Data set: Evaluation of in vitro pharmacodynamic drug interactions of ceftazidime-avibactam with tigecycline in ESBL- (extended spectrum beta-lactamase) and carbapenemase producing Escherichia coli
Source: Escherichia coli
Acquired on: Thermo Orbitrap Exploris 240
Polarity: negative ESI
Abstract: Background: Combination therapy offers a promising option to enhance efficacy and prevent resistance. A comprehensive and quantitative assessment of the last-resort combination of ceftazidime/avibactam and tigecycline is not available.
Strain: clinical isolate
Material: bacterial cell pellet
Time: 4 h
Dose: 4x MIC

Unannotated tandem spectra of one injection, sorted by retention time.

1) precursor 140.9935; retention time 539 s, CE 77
59.014:1000

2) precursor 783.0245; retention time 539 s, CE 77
127.002:458 | 141.017:1000 | 209.004:74 | 223.020:141 | 291.008:82 | 305.025:76

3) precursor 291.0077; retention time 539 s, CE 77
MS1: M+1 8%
59.014:1000 | 127.001:511 | 141.017:234

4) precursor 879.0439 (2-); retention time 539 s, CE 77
223.020:738 | 305.023:1000 | 387.027:302 | 469.030:26

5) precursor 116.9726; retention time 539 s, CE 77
56.945:176 | 59.014:1000 | 99.926:386

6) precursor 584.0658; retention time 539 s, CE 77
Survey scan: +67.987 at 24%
67.090:39 | 92.048:931 | 141.017:804 | 174.051:1000 | 256.054:55 | 496.546:41

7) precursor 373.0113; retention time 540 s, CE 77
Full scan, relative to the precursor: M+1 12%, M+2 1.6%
59.014:1000 | 127.002:750 | 141.017:571

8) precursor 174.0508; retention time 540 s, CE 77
59.014:94 | 92.048:1000

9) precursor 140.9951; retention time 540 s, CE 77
59.014:1000

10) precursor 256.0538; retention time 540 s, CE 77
54.987:86 | 59.014:215 | 88.121:88 | 92.048:1000 | 174.051:156

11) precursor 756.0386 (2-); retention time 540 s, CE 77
166.766:899 | 288.643:949 | 417.083:974 | 1412.936:1000

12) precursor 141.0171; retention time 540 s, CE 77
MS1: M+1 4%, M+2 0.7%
59.014:1000

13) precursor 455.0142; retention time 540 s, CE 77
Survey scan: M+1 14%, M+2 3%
59.014:1000 | 127.002:866 | 141.017:922 | 209.005:20 | 223.020:26

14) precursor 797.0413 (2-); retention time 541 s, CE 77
223.020:870 | 305.023:1000 | 387.026:196

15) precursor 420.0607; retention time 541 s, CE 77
59.014:477 | 92.048:1000 | 109.961:32 | 141.017:291 | 174.051:530 | 309.002:37

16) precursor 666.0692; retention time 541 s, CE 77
92.048:655 | 94.932:41 | 141.017:856 | 174.051:1000 | 190.057:39 | 223.021:54 | 256.052:60 | 284.823:44 | 405.714:38

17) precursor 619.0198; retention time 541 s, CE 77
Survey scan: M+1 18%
127.001:604 | 141.017:1000 | 209.005:86 | 223.020:78 | 291.010:29

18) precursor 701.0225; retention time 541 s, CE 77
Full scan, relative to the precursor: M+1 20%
127.002:545 | 141.017:1000 | 209.005:67 | 223.020:119 | 291.007:51 | 305.023:51

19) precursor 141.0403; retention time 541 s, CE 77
59.014:1000

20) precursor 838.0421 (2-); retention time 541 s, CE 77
154.562:523 | 249.997:534 | 292.966:551 | 305.022:1000 | 341.929:523 | 787.246:602 | 896.819:553 | 1106.740:685

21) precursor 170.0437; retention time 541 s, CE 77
59.014:121 | 65.006:31 | 78.917:22 | 88.041:1000

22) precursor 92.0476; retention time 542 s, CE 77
67.773:10 | 92.048:1000

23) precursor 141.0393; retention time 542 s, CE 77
59.014:1000

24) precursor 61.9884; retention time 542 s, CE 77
45.994:81 | 61.989:1000

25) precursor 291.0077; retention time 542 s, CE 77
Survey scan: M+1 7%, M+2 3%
59.014:1000 | 127.002:429 | 141.017:215

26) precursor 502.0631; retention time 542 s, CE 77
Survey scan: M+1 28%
59.014:549 | 92.048:1000 | 141.017:424 | 174.051:864 | 424.774:78

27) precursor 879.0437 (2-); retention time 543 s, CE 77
223.020:746 | 305.023:1000 | 331.866:22 | 387.025:275 | 469.028:36 | 1722.486:26

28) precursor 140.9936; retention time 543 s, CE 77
59.014:1000

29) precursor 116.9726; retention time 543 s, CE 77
59.014:1000 | 71.051:177 | 99.926:256

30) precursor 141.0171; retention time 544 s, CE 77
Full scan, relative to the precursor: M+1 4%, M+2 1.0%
59.014:1000
